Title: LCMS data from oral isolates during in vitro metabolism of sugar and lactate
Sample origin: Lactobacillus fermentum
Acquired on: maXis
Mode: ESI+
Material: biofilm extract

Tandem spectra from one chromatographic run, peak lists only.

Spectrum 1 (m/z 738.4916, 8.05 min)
peak_mz | norm. int.
437.192 | 1.000
438.194 | 0.387
439.196 | 0.057
458.074 | 0.041
614.148 | 0.040
616.174 | 0.056
644.010 | 0.136
645.014 | 0.046
700.128 | 0.043

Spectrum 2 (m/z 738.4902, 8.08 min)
peak_mz | norm. int.
316.007 | 0.117
359.895 | 0.115
365.135 | 0.111
437.193 | 0.470
439.194 | 0.124
441.299 | 0.117
517.213 | 0.111
603.596 | 0.118
616.177 | 0.115
628.151 | 0.118
633.094 | 0.124
644.007 | 1.000
645.014 | 0.171
646.934 | 0.122

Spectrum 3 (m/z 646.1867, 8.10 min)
peak_mz | norm. int.
360.438 | 0.076
421.251 | 0.062
433.416 | 0.067
448.211 | 0.118
494.437 | 0.093
510.150 | 0.062
557.154 | 0.070
613.267 | 0.062
616.175 | 0.098
617.170 | 0.064
619.156 | 0.071
644.011 | 1.000
644.172 | 0.068
646.189 | 0.236

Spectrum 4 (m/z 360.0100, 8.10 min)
peak_mz | norm. int.
149.019 | 0.826
184.951 | 0.675
193.187 | 0.675
194.970 | 1.000
204.143 | 0.640
240.082 | 0.756
258.941 | 0.663
285.181 | 0.698
299.075 | 0.791
305.000 | 0.663
312.057 | 0.884
315.251 | 0.698
346.075 | 0.709
355.082 | 0.965

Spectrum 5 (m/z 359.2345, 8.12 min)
peak_mz | norm. int.
105.036 | 0.085
186.057 | 0.098
186.921 | 0.082
197.969 | 0.095
211.114 | 0.117
211.951 | 0.082
301.175 | 0.082
312.093 | 0.082
315.078 | 0.104
329.060 | 0.123
335.171 | 0.083
341.173 | 0.085
357.204 | 0.120
359.234 | 1.000

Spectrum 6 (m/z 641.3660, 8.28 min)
peak_mz | norm. int.
157.010 | 0.073
159.111 | 0.076
162.996 | 0.089
200.018 | 0.079
261.036 | 0.072
339.297 | 0.091
350.987 | 0.094
426.040 | 0.079
461.877 | 0.085
465.333 | 0.236
483.344 | 0.091
614.169 | 0.076
639.355 | 0.104
641.366 | 1.000

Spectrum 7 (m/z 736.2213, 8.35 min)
peak_mz | norm. int.
107.969 | 0.141
572.159 | 0.146
573.154 | 0.148
630.174 | 0.171
632.158 | 0.743
633.169 | 0.521
644.010 | 1.000
658.192 | 0.285
659.192 | 0.417
674.188 | 0.210
691.346 | 0.162
718.200 | 0.501
719.199 | 0.194
736.218 | 0.321

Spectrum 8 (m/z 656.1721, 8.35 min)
peak_mz | norm. int.
337.102 | 0.073
338.107 | 0.119
339.110 | 0.064
555.177 | 0.042
557.160 | 0.258
558.165 | 0.112
614.181 | 0.142
616.177 | 1.000
617.178 | 0.473
618.178 | 0.103

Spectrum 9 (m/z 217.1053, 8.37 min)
peak_mz | norm. int.
93.005 | 0.136
105.034 | 1.000
106.038 | 0.286
143.007 | 0.177
160.991 | 0.423
161.083 | 0.146
165.993 | 0.136
179.003 | 0.652
180.001 | 0.141
195.046 | 0.300
195.128 | 0.155
197.012 | 0.336
198.023 | 0.130
217.105 | 0.562

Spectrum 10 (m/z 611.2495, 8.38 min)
peak_mz | norm. int.
203.123 | 0.272
344.172 | 0.785
345.177 | 0.294
386.188 | 0.627
387.190 | 0.344
404.195 | 0.452
496.155 | 0.237
555.166 | 1.000
556.162 | 0.401
557.152 | 0.885
557.189 | 0.233
568.635 | 0.276
594.232 | 0.240
611.246 | 0.344

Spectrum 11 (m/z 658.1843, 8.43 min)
peak_mz | norm. int.
557.166 | 0.263
558.166 | 0.080
614.180 | 0.043
615.186 | 0.047
616.177 | 1.000
617.177 | 0.413
618.180 | 0.117
619.176 | 0.057

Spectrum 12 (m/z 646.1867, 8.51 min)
peak_mz | norm. int.
237.110 | 0.054
323.960 | 0.057
540.136 | 0.059
544.157 | 0.077
573.156 | 0.065
603.163 | 0.109
604.165 | 0.108
615.163 | 0.069
616.200 | 0.082
617.169 | 0.083
631.167 | 0.200
632.168 | 0.118
644.011 | 1.000
646.186 | 0.217

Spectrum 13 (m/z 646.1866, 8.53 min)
peak_mz | norm. int.
449.021 | 0.046
543.102 | 0.044
544.150 | 0.051
559.136 | 0.052
573.157 | 0.081
576.521 | 0.044
587.164 | 0.043
591.113 | 0.056
603.168 | 0.133
604.172 | 0.104
631.164 | 0.116
632.160 | 0.102
644.010 | 1.000
646.189 | 0.249

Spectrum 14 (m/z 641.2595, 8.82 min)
peak_mz | norm. int.
165.091 | 0.521
278.107 | 0.471
326.156 | 0.512
339.190 | 0.512
380.031 | 0.512
392.161 | 0.512
412.170 | 0.447
430.162 | 0.675
430.190 | 1.000
495.078 | 0.463
547.037 | 0.593
570.920 | 0.463
604.158 | 0.447
616.171 | 0.789

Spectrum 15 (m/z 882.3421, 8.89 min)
peak_mz | norm. int.
132.984 | 0.075
315.010 | 0.082
359.981 | 0.102
495.858 | 0.083
544.494 | 0.081
558.166 | 0.117
604.188 | 0.079
616.175 | 1.000
617.182 | 0.349
618.186 | 0.095
676.057 | 0.074
747.970 | 0.091
776.413 | 0.091
882.340 | 0.116

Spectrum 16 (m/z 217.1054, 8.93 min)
peak_mz | norm. int.
100.989 | 0.089
131.001 | 0.188
132.950 | 0.051
146.995 | 0.162
159.069 | 0.087
173.006 | 0.063
173.050 | 0.075
177.005 | 0.071
179.953 | 0.059
198.181 | 0.087
208.077 | 0.071
217.104 | 1.000

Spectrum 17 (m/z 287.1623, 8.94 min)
peak_mz | norm. int.
150.058 | 0.125
162.993 | 0.111
173.155 | 0.123
193.993 | 0.123
194.964 | 0.117
200.119 | 0.113
214.170 | 0.173
220.939 | 0.109
233.088 | 0.163
234.088 | 0.107
262.998 | 0.130
264.805 | 0.113
285.277 | 0.113
287.160 | 1.000

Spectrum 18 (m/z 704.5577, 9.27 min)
peak_mz | norm. int.
184.071 | 0.215
223.940 | 0.099
311.769 | 0.145
365.134 | 1.000
366.136 | 0.296
516.603 | 0.104
563.534 | 0.169
596.163 | 0.124
616.184 | 0.099
630.199 | 0.169
631.176 | 0.108
636.173 | 0.102
644.008 | 0.199
678.150 | 0.162

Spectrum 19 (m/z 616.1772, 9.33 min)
peak_mz | norm. int.
135.006 | 0.028
329.125 | 0.027
498.151 | 0.049
528.284 | 0.028
539.995 | 0.031
544.137 | 0.049
555.164 | 0.051
557.163 | 0.566
558.164 | 0.181
559.181 | 0.055
591.982 | 0.030
601.662 | 0.028
614.183 | 0.086
616.176 | 1.000

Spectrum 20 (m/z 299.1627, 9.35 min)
peak_mz | norm. int.
107.965 | 0.045
151.153 | 0.059
163.148 | 0.050
167.179 | 0.049
203.146 | 0.063
229.984 | 0.053
240.150 | 0.062
257.248 | 0.122
258.280 | 0.121
261.126 | 0.052
267.106 | 0.058
275.016 | 0.047
279.210 | 0.047
299.161 | 1.000

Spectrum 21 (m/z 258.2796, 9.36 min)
peak_mz | norm. int.
96.088 | 0.098
113.133 | 0.088
139.110 | 0.100
187.169 | 0.100
190.145 | 0.084
218.882 | 0.081
219.017 | 0.095
219.109 | 0.088
226.119 | 0.125
234.110 | 0.125
236.944 | 0.084
237.143 | 0.079
254.086 | 0.082
258.277 | 1.000

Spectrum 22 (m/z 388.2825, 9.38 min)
peak_mz | norm. int.
153.950 | 0.148
185.051 | 0.132
221.978 | 0.154
239.063 | 0.148
248.051 | 0.136
251.078 | 0.150
266.856 | 0.116
267.074 | 0.136
283.257 | 0.116
290.082 | 0.125
299.161 | 0.123
300.981 | 0.128
345.110 | 0.128
388.282 | 1.000

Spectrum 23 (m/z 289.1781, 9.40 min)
peak_mz | norm. int.
125.133 | 0.095
131.082 | 0.086
135.002 | 0.098
179.175 | 0.110
197.983 | 0.088
198.226 | 0.086
201.160 | 0.088
214.048 | 0.088
249.891 | 0.103
252.958 | 0.113
253.120 | 0.110
269.222 | 0.078
286.972 | 0.078
289.176 | 1.000

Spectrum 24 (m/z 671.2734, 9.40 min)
peak_mz | norm. int.
465.186 | 0.155
480.214 | 0.393
481.217 | 0.153
557.163 | 0.188
571.179 | 0.384
572.185 | 0.167
621.245 | 0.130
628.191 | 0.149
630.191 | 1.000
631.195 | 0.421
632.196 | 0.220
653.264 | 0.444
669.415 | 0.625
671.271 | 0.183

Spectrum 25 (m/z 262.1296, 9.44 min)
peak_mz | norm. int.
116.052 | 0.228
118.052 | 0.069
131.004 | 0.066
141.164 | 0.063
144.997 | 0.062
149.014 | 0.057
164.973 | 0.058
172.115 | 1.000
173.117 | 0.159
173.143 | 0.072
203.146 | 0.091
222.180 | 0.061
238.974 | 0.061
262.131 | 0.381

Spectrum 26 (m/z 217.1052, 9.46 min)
peak_mz | norm. int.
97.993 | 0.067
109.099 | 0.072
132.070 | 0.054
133.918 | 0.050
139.947 | 0.076
142.050 | 0.054
149.011 | 0.089
164.100 | 0.079
174.112 | 0.077
177.010 | 0.075
178.909 | 0.076
183.118 | 0.208
195.014 | 0.079
217.104 | 1.000

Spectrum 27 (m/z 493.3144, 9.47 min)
peak_mz | norm. int.
123.118 | 0.096
193.949 | 0.114
204.086 | 0.099
294.194 | 0.099
295.944 | 0.094
324.824 | 0.083
340.034 | 0.076
359.016 | 0.089
381.198 | 0.094
458.351 | 0.101
459.826 | 0.081
471.290 | 0.106
473.164 | 0.085
493.312 | 1.000

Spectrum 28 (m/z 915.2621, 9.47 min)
peak_mz | norm. int.
135.000 | 0.077
294.241 | 1.000
295.242 | 0.230
616.161 | 0.059
617.175 | 0.135
618.161 | 0.073
644.012 | 0.108
645.007 | 0.069
691.221 | 0.073
730.843 | 0.064
739.482 | 0.063
818.994 | 0.068
828.859 | 0.065
879.114 | 0.059

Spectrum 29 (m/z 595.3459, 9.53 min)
peak_mz | norm. int.
233.048 | 0.375
257.818 | 0.460
291.232 | 0.523
325.391 | 0.381
345.865 | 0.432
449.287 | 0.358
460.783 | 0.415
537.246 | 0.625
551.843 | 0.392
566.658 | 0.432
582.247 | 0.608
583.243 | 0.517
593.329 | 0.438
595.342 | 1.000

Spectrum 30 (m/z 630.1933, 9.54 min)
peak_mz | norm. int.
121.064 | 0.103
155.110 | 0.114
265.142 | 0.112
385.967 | 0.109
498.152 | 0.105
557.158 | 0.382
558.158 | 0.227
560.167 | 0.117
571.175 | 0.176
572.179 | 0.320
573.186 | 0.114
627.385 | 0.130
628.198 | 0.279
630.192 | 1.000

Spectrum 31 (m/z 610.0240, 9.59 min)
peak_mz | norm. int.
166.087 | 0.121
210.121 | 0.095
243.142 | 0.099
291.243 | 0.103
366.132 | 0.118
417.884 | 0.103
506.793 | 0.110
551.296 | 0.096
567.995 | 0.111
570.625 | 0.107
581.005 | 0.132
581.354 | 0.111
608.362 | 0.107
610.018 | 1.000

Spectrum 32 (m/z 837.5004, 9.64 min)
peak_mz | norm. int.
133.084 | 0.255
395.337 | 0.143
406.831 | 0.168
440.196 | 0.145
445.028 | 0.159
644.005 | 0.222
688.190 | 0.166
737.795 | 0.143
773.328 | 0.217
793.515 | 0.154
834.988 | 0.164
835.527 | 0.217
835.696 | 0.156
837.499 | 1.000

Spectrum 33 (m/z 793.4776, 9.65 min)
peak_mz | norm. int.
102.070 | 0.119
146.093 | 0.113
155.100 | 0.113
171.068 | 0.111
247.210 | 0.172
248.214 | 0.117
331.991 | 0.115
421.995 | 0.107
579.138 | 0.119
727.618 | 0.113
730.429 | 0.107
759.313 | 0.107
791.462 | 0.111
793.471 | 1.000

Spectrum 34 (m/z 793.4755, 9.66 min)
peak_mz | norm. int.
121.066 | 0.066
133.086 | 0.073
135.000 | 0.126
171.067 | 0.073
221.134 | 0.060
520.305 | 0.063
521.027 | 0.084
686.843 | 0.060
742.510 | 0.061
749.441 | 0.100
756.375 | 0.075
768.449 | 0.069
790.975 | 0.124
793.472 | 1.000

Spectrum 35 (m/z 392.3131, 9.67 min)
peak_mz | norm. int.
146.971 | 0.129
246.977 | 0.116
247.052 | 0.139
250.177 | 0.143
255.068 | 0.204
259.059 | 0.110
265.275 | 0.119
325.111 | 0.133
330.086 | 0.119
341.081 | 0.121
345.099 | 0.129
349.010 | 0.150
372.278 | 0.162
392.313 | 1.000

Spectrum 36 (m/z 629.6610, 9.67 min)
peak_mz | norm. int.
155.095 | 0.356
302.101 | 0.343
303.220 | 0.502
309.185 | 0.338
355.237 | 0.333
406.266 | 0.379
500.274 | 0.338
527.612 | 0.361
571.180 | 0.484
572.174 | 0.351
595.347 | 0.411
595.679 | 0.991
600.652 | 0.361
629.655 | 1.000

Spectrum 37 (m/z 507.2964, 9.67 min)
peak_mz | norm. int.
133.083 | 0.104
166.090 | 0.119
184.076 | 0.105
215.100 | 0.116
241.101 | 0.110
355.217 | 0.102
442.086 | 0.116
459.984 | 0.117
463.264 | 0.119
488.560 | 0.108
503.109 | 0.108
504.033 | 0.105
505.697 | 0.139
507.297 | 1.000

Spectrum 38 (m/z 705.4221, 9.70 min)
peak_mz | norm. int.
184.073 | 0.040
365.135 | 1.000
366.140 | 0.110
705.420 | 0.283

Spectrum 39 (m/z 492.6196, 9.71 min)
peak_mz | norm. int.
133.083 | 0.792
155.098 | 0.820
196.083 | 0.847
237.134 | 1.000
248.139 | 0.875
285.053 | 0.861
303.053 | 0.903
340.045 | 0.806
371.107 | 0.806
404.691 | 0.987
450.245 | 0.889
462.184 | 0.820
469.461 | 0.889
475.687 | 0.987

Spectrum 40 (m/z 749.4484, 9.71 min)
peak_mz | norm. int.
184.074 | 0.229
246.108 | 0.150
309.210 | 0.214
335.258 | 0.152
405.283 | 0.175
406.286 | 0.170
490.312 | 0.152
612.055 | 0.182
690.865 | 0.150
712.386 | 0.162
713.387 | 0.237
724.283 | 0.155
747.448 | 0.204
749.451 | 1.000

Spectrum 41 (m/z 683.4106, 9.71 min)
peak_mz | norm. int.
131.066 | 0.068
155.098 | 0.074
193.121 | 0.083
243.148 | 0.079
341.208 | 0.094
365.135 | 0.288
486.302 | 0.076
522.147 | 0.071
522.523 | 0.071
589.160 | 0.067
646.312 | 0.068
656.154 | 0.108
681.410 | 0.087
683.407 | 1.000

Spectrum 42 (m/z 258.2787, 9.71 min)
peak_mz | norm. int.
145.126 | 0.107
166.981 | 0.077
184.986 | 0.106
185.100 | 0.067
217.888 | 0.056
220.223 | 0.069
223.032 | 0.054
237.999 | 0.104
254.734 | 0.050
256.306 | 0.098
258.280 | 1.000

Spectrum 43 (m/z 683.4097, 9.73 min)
peak_mz | norm. int.
217.101 | 0.049
311.699 | 0.066
341.205 | 0.072
342.216 | 0.072
365.131 | 0.114
516.870 | 0.052
617.350 | 0.074
620.360 | 0.057
646.338 | 0.067
656.166 | 0.067
657.168 | 0.054
680.924 | 0.081
681.387 | 0.051
683.406 | 1.000

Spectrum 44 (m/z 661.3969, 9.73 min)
peak_mz | norm. int.
172.112 | 0.068
186.076 | 0.076
362.916 | 0.135
363.915 | 0.070
364.911 | 0.089
365.144 | 0.074
380.920 | 0.069
441.270 | 0.081
463.165 | 0.063
616.199 | 0.064
617.174 | 0.187
658.391 | 0.084
659.021 | 0.078
661.395 | 1.000

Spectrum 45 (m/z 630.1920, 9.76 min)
peak_mz | norm. int.
149.095 | 0.127
166.097 | 0.129
224.133 | 0.141
232.129 | 0.253
322.975 | 0.167
325.208 | 0.163
327.232 | 0.171
355.228 | 0.145
523.269 | 0.206
550.137 | 0.124
557.162 | 0.435
571.172 | 0.263
573.184 | 0.124
630.193 | 1.000

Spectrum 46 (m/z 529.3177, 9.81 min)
peak_mz | norm. int.
133.084 | 0.145
135.000 | 0.155
155.100 | 0.152
204.103 | 0.185
262.924 | 0.150
319.968 | 0.162
368.998 | 0.140
447.062 | 0.140
455.250 | 0.185
492.271 | 0.162
506.838 | 0.170
526.593 | 0.170
526.819 | 0.190
529.313 | 1.000

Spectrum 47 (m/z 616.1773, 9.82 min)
peak_mz | norm. int.
164.085 | 0.057
177.109 | 0.055
287.137 | 0.055
382.932 | 0.053
498.148 | 0.112
551.324 | 0.093
555.162 | 0.115
557.161 | 0.740
558.161 | 0.357
559.180 | 0.051
573.334 | 0.061
614.180 | 0.157
614.659 | 0.097
616.174 | 1.000

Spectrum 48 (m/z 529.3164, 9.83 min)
peak_mz | norm. int.
200.119 | 0.262
221.141 | 0.532
251.085 | 0.266
258.083 | 0.240
268.139 | 0.270
404.498 | 0.266
426.693 | 0.253
485.271 | 0.321
505.249 | 0.262
507.273 | 0.240
509.303 | 0.283
526.315 | 0.388
526.606 | 0.266
529.313 | 1.000

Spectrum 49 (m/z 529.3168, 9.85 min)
peak_mz | norm. int.
188.106 | 0.095
199.127 | 0.107
225.132 | 0.091
278.891 | 0.087
293.130 | 0.091
430.678 | 0.101
455.313 | 0.115
487.945 | 0.091
507.286 | 0.112
526.312 | 0.132
526.812 | 0.122
527.333 | 0.099
527.786 | 0.113
529.317 | 1.000

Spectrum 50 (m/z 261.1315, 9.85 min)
peak_mz | norm. int.
103.055 | 0.097
133.040 | 0.125
185.010 | 0.090
200.787 | 0.104
202.081 | 0.095
213.004 | 0.118
214.004 | 0.141
219.017 | 0.099
221.975 | 0.113
228.095 | 0.095
245.225 | 0.099
259.104 | 0.111
259.282 | 0.306
261.129 | 1.000

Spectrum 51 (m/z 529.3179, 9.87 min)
peak_mz | norm. int.
165.017 | 0.128
166.051 | 0.120
196.083 | 0.101
273.131 | 0.123
273.220 | 0.103
363.206 | 0.137
472.999 | 0.125
474.563 | 0.106
478.856 | 0.137
522.118 | 0.101
526.797 | 0.120
526.835 | 0.201
527.237 | 0.110
529.315 | 1.000

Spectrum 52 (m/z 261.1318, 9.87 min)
peak_mz | norm. int.
151.032 | 0.076
158.928 | 0.055
168.969 | 0.079
171.121 | 0.061
180.948 | 0.058
193.154 | 0.077
203.109 | 0.067
216.911 | 0.061
217.089 | 0.074
237.042 | 0.079
258.275 | 0.056
259.075 | 0.067
259.279 | 0.055
261.130 | 1.000

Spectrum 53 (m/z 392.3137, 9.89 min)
peak_mz | norm. int.
149.019 | 0.080
165.979 | 0.062
192.974 | 0.064
237.984 | 0.064
288.984 | 0.088
290.078 | 0.084
301.139 | 0.091
338.993 | 0.071
349.181 | 0.078
358.006 | 0.071
371.280 | 0.075
373.969 | 0.073
390.300 | 0.153
392.313 | 1.000

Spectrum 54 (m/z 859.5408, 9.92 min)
peak_mz | norm. int.
184.945 | 0.111
226.950 | 0.101
247.024 | 0.099
338.337 | 0.109
340.192 | 0.118
343.223 | 0.099
354.265 | 0.101
399.180 | 0.122
524.905 | 0.124
595.337 | 0.099
645.057 | 0.120
770.828 | 0.115
849.399 | 0.109
859.537 | 1.000

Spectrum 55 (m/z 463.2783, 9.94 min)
peak_mz | norm. int.
135.007 | 0.087
201.081 | 0.084
223.154 | 0.100
247.215 | 0.079
268.155 | 0.092
288.711 | 0.083
335.007 | 0.100
427.252 | 0.084
433.209 | 0.087
450.481 | 0.084
452.291 | 0.085
461.275 | 0.137
461.334 | 0.092
463.276 | 1.000

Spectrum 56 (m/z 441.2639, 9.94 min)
peak_mz | norm. int.
121.105 | 0.109
135.000 | 0.112
201.162 | 0.093
232.086 | 0.093
238.042 | 0.093
241.008 | 0.097
244.936 | 0.121
256.060 | 0.103
370.084 | 0.131
417.323 | 0.116
438.256 | 0.112
438.757 | 0.198
438.852 | 0.097
441.264 | 1.000

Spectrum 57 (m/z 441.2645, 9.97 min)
peak_mz | norm. int.
97.069 | 0.123
155.103 | 0.144
161.139 | 0.149
211.140 | 0.125
294.187 | 0.120
315.173 | 0.131
351.234 | 0.140
375.190 | 0.123
401.020 | 0.151
401.737 | 0.123
415.751 | 0.131
416.453 | 0.125
419.171 | 0.140
441.262 | 1.000

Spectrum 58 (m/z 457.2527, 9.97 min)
peak_mz | norm. int.
178.118 | 0.140
179.132 | 0.161
218.102 | 0.163
221.179 | 0.214
222.180 | 0.175
236.161 | 0.338
285.137 | 0.424
286.155 | 0.149
304.986 | 0.145
335.040 | 0.149
391.996 | 0.168
392.304 | 0.149
401.458 | 0.156
457.251 | 1.000

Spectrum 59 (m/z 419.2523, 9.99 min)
peak_mz | norm. int.
133.973 | 0.113
139.096 | 0.152
162.945 | 0.144
211.004 | 0.138
242.906 | 0.117
264.271 | 0.134
265.898 | 0.119
287.147 | 0.130
303.133 | 0.113
314.209 | 0.160
366.113 | 0.132
378.768 | 0.134
390.284 | 0.130
419.253 | 1.000

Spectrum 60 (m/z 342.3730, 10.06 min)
peak_mz | norm. int.
113.059 | 0.124
142.162 | 0.154
145.993 | 0.102
163.080 | 0.139
174.185 | 0.104
177.008 | 0.119
266.999 | 0.139
296.167 | 0.119
301.192 | 0.141
310.311 | 0.151
311.165 | 0.132
324.312 | 0.132
336.853 | 0.104
342.371 | 1.000

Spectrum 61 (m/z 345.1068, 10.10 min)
peak_mz | norm. int.
124.078 | 0.075
156.136 | 0.147
162.136 | 0.060
163.080 | 0.087
183.131 | 0.057
229.073 | 0.081
308.192 | 0.060
309.136 | 0.067
317.148 | 0.073
342.370 | 0.156
343.098 | 0.056
343.219 | 0.130
343.374 | 0.198
345.107 | 1.000

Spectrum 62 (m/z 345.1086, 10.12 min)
peak_mz | norm. int.
100.089 | 0.008
105.030 | 0.018
106.034 | 0.008
115.958 | 0.007
125.985 | 0.007
156.138 | 0.175
157.140 | 0.016
163.075 | 0.014
216.984 | 0.008
283.158 | 0.009
291.167 | 0.008
304.204 | 0.010
343.224 | 0.018
345.107 | 1.000

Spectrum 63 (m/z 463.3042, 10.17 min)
peak_mz | norm. int.
111.043 | 0.024
127.060 | 0.015
155.069 | 0.026
171.062 | 0.029
199.096 | 0.016
212.954 | 0.017
308.954 | 0.021
336.663 | 0.015
337.163 | 0.039
377.195 | 0.042
406.132 | 0.018
433.313 | 0.015
461.283 | 0.015
463.303 | 1.000

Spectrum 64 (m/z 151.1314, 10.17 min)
peak_mz | norm. int.
120.081 | 0.077
134.096 | 0.417
135.105 | 1.000
136.108 | 0.148
151.131 | 0.217

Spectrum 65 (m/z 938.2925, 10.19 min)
peak_mz | norm. int.
135.001 | 0.168
162.996 | 0.118
243.132 | 0.127
526.118 | 0.135
550.151 | 0.114
614.171 | 0.312
616.174 | 1.000
617.169 | 0.239
618.178 | 0.116
623.492 | 0.120
720.325 | 0.112
864.307 | 0.120
892.834 | 0.114
936.681 | 0.157

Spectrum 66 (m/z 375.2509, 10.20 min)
peak_mz | norm. int.
135.002 | 0.041
147.872 | 0.037
171.004 | 0.045
177.008 | 0.041
184.075 | 0.045
185.092 | 0.042
188.063 | 0.040
260.998 | 0.047
287.211 | 0.051
288.910 | 0.035
315.189 | 0.036
329.952 | 0.043
342.667 | 0.042
375.251 | 1.000

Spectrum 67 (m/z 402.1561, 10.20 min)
peak_mz | norm. int.
131.086 | 0.136
133.062 | 0.142
135.083 | 0.198
147.077 | 0.140
150.090 | 0.142
167.993 | 0.365
173.132 | 0.187
193.157 | 0.164
217.157 | 0.134
235.175 | 0.134
345.102 | 0.295
345.134 | 0.134
358.985 | 0.136
402.155 | 1.000

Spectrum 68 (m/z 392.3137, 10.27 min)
peak_mz | norm. int.
100.937 | 0.136
150.976 | 0.102
159.936 | 0.102
167.975 | 0.105
211.134 | 0.104
248.060 | 0.113
258.950 | 0.115
274.979 | 0.116
290.082 | 0.131
301.216 | 0.127
348.999 | 0.129
371.268 | 0.116
390.290 | 0.140
392.314 | 1.000

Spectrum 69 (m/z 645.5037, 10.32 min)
peak_mz | norm. int.
122.106 | 0.041
163.146 | 0.044
323.246 | 0.057
327.235 | 0.050
343.216 | 0.062
345.237 | 1.000
346.239 | 0.173
609.489 | 0.045
625.494 | 0.105
627.501 | 0.044
643.487 | 0.070

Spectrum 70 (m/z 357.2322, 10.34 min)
peak_mz | norm. int.
135.113 | 0.198
158.926 | 0.228
199.169 | 0.225
292.235 | 0.202
310.313 | 0.674
325.176 | 0.210
332.099 | 0.221
337.156 | 0.210
337.181 | 0.251
338.343 | 1.000
339.346 | 0.337
355.283 | 0.412
355.290 | 0.255
355.372 | 0.225

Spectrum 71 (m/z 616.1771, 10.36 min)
peak_mz | norm. int.
122.994 | 0.089
303.195 | 0.087
331.186 | 0.082
484.127 | 0.085
498.151 | 0.224
499.164 | 0.100
556.162 | 0.120
557.163 | 0.780
558.167 | 0.382
559.163 | 0.198
572.209 | 0.089
601.150 | 0.100
614.186 | 0.121
616.176 | 1.000

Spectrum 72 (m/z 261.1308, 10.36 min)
peak_mz | norm. int.
105.067 | 0.081
130.999 | 0.091
141.070 | 0.081
143.994 | 0.072
173.113 | 0.079
197.088 | 0.081
203.134 | 0.065
215.015 | 0.084
222.183 | 0.066
231.159 | 0.092
239.287 | 0.109
255.172 | 0.075
259.285 | 0.069
261.130 | 1.000

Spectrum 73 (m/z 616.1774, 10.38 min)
peak_mz | norm. int.
186.127 | 0.048
212.942 | 0.045
255.077 | 0.052
479.235 | 0.047
498.163 | 0.065
531.202 | 0.051
557.161 | 0.703
558.163 | 0.210
558.256 | 0.050
558.731 | 0.051
559.171 | 0.116
613.508 | 0.054
614.184 | 0.074
616.174 | 1.000

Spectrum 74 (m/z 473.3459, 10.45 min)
peak_mz | norm. int.
107.052 | 0.071
191.994 | 0.096
199.093 | 0.081
280.198 | 0.076
293.093 | 0.085
342.265 | 0.091
388.878 | 0.086
404.931 | 0.081
420.243 | 0.076
425.366 | 0.092
425.838 | 0.095
436.325 | 0.088
471.395 | 0.071
473.345 | 1.000

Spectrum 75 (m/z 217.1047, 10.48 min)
peak_mz | norm. int.
128.986 | 0.108
131.002 | 0.041
135.000 | 0.083
144.951 | 0.078
145.066 | 0.078
154.996 | 0.070
176.952 | 0.060
185.105 | 0.079
192.996 | 0.073
196.091 | 0.093
217.104 | 1.000

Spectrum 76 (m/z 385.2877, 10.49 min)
peak_mz | norm. int.
116.058 | 0.117
220.927 | 0.124
240.051 | 0.137
287.990 | 0.115
325.190 | 0.128
327.229 | 0.248
329.240 | 0.117
335.316 | 0.146
341.051 | 0.159
345.213 | 0.128
361.028 | 0.228
383.246 | 0.270
383.312 | 0.126
385.291 | 1.000

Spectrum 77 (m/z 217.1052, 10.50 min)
peak_mz | norm. int.
115.023 | 0.079
132.966 | 0.068
134.074 | 0.122
147.080 | 0.103
159.094 | 0.060
165.009 | 0.126
174.993 | 0.090
177.005 | 0.083
185.043 | 0.045
196.125 | 0.137
198.992 | 0.107
217.102 | 1.000

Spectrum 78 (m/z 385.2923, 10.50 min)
peak_mz | norm. int.
147.002 | 0.113
205.059 | 0.078
229.929 | 0.084
263.121 | 0.081
276.116 | 0.122
296.109 | 0.075
303.195 | 0.094
324.889 | 0.102
327.228 | 0.087
345.894 | 0.087
352.320 | 0.080
361.032 | 0.080
383.293 | 0.105
385.292 | 1.000

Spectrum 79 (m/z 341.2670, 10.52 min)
peak_mz | norm. int.
181.101 | 0.090
234.994 | 0.073
238.866 | 0.104
248.935 | 0.085
265.278 | 0.077
270.984 | 0.066
273.144 | 0.063
296.904 | 0.102
299.995 | 0.107
300.164 | 0.107
315.138 | 0.087
323.191 | 0.087
331.226 | 0.078
341.267 | 1.000

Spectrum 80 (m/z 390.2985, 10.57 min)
peak_mz | norm. int.
149.024 | 0.107
154.942 | 0.084
190.961 | 0.077
241.061 | 0.080
249.067 | 0.076
328.998 | 0.078
329.985 | 0.106
334.967 | 0.087
350.995 | 0.076
370.253 | 0.074
371.272 | 0.108
371.763 | 0.073
388.244 | 0.073
390.296 | 1.000

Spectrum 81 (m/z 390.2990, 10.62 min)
peak_mz | norm. int.
194.937 | 0.037
228.971 | 0.031
248.066 | 0.036
273.948 | 0.035
296.208 | 0.032
313.050 | 0.037
343.024 | 0.030
345.924 | 0.032
349.003 | 0.064
351.957 | 0.035
357.148 | 0.031
371.265 | 0.033
380.268 | 0.032
390.298 | 1.000

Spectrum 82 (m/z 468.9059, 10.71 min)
peak_mz | norm. int.
238.253 | 0.064
282.280 | 0.155
308.227 | 0.084
319.264 | 0.281
319.764 | 0.109
324.219 | 0.035
326.236 | 0.112
328.270 | 0.096
328.770 | 0.077
338.236 | 0.283
339.240 | 0.045
344.248 | 0.052
356.247 | 0.152
468.904 | 1.000

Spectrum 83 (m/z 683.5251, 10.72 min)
peak_mz | norm. int.
326.234 | 0.197
327.239 | 0.110
338.237 | 1.000
339.240 | 0.131
340.243 | 0.095
344.242 | 0.097
356.247 | 0.694
357.245 | 0.171
384.242 | 0.357
385.243 | 0.193
386.241 | 0.265
637.518 | 0.376
638.522 | 0.093
683.522 | 0.924

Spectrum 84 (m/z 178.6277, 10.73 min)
peak_mz | norm. int.
91.063 | 0.252
97.993 | 1.000
100.017 | 0.222
127.006 | 0.282
128.953 | 0.269
134.102 | 0.167
135.108 | 0.321
137.965 | 0.299
138.126 | 0.132
139.101 | 0.150
151.075 | 0.154
152.020 | 0.175
169.903 | 0.171
170.115 | 0.137

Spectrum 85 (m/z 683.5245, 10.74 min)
peak_mz | norm. int.
308.225 | 0.300
322.267 | 0.185
326.236 | 0.166
338.237 | 0.956
339.239 | 0.453
356.245 | 1.000
357.247 | 0.309
384.243 | 0.734
385.246 | 0.166
402.256 | 0.508
535.420 | 0.182
637.518 | 0.333
638.523 | 0.250
683.523 | 0.942

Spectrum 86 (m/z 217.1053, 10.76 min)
peak_mz | norm. int.
98.977 | 0.099
128.980 | 0.082
131.004 | 0.071
138.135 | 0.112
149.012 | 0.077
186.924 | 0.086
193.010 | 0.105
215.126 | 0.058
217.103 | 1.000

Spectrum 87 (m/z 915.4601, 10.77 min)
peak_mz | norm. int.
270.978 | 0.115
416.140 | 0.117
467.910 | 0.131
492.818 | 0.143
520.191 | 0.117
573.271 | 0.115
614.177 | 0.152
616.175 | 1.000
617.180 | 0.472
618.289 | 0.135
687.479 | 0.129
753.281 | 0.131
768.266 | 0.138
912.204 | 0.122

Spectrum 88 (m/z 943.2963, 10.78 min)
peak_mz | norm. int.
260.959 | 0.065
322.272 | 1.000
323.276 | 0.411
337.280 | 0.053
375.259 | 0.074
615.432 | 0.072
638.156 | 0.052
644.007 | 0.199
645.008 | 0.080
696.436 | 0.056
737.821 | 0.059
764.118 | 0.056
793.598 | 0.056
850.803 | 0.065

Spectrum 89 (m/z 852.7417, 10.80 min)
peak_mz | norm. int.
315.989 | 0.067
322.270 | 1.000
323.278 | 0.118
337.101 | 0.067
347.146 | 0.067
483.094 | 0.085
547.521 | 0.083
553.460 | 0.601
554.459 | 0.245
554.580 | 0.069
555.465 | 0.117
611.498 | 0.080
746.283 | 0.073
788.113 | 0.074

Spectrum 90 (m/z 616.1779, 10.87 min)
peak_mz | norm. int.
275.145 | 0.086
291.939 | 0.070
334.956 | 0.069
335.215 | 0.063
371.138 | 0.064
417.913 | 0.079
511.275 | 0.070
556.185 | 0.099
557.163 | 0.457
558.160 | 0.325
559.168 | 0.149
569.589 | 0.090
614.175 | 0.091
616.176 | 1.000

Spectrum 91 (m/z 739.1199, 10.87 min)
peak_mz | norm. int.
172.115 | 0.918
184.066 | 0.133
210.914 | 0.133
357.057 | 0.118
401.025 | 0.406
402.019 | 0.199
403.021 | 0.270
423.046 | 0.110
579.181 | 0.140
597.797 | 0.123
598.741 | 0.112
645.013 | 0.218
737.340 | 0.116
739.117 | 1.000
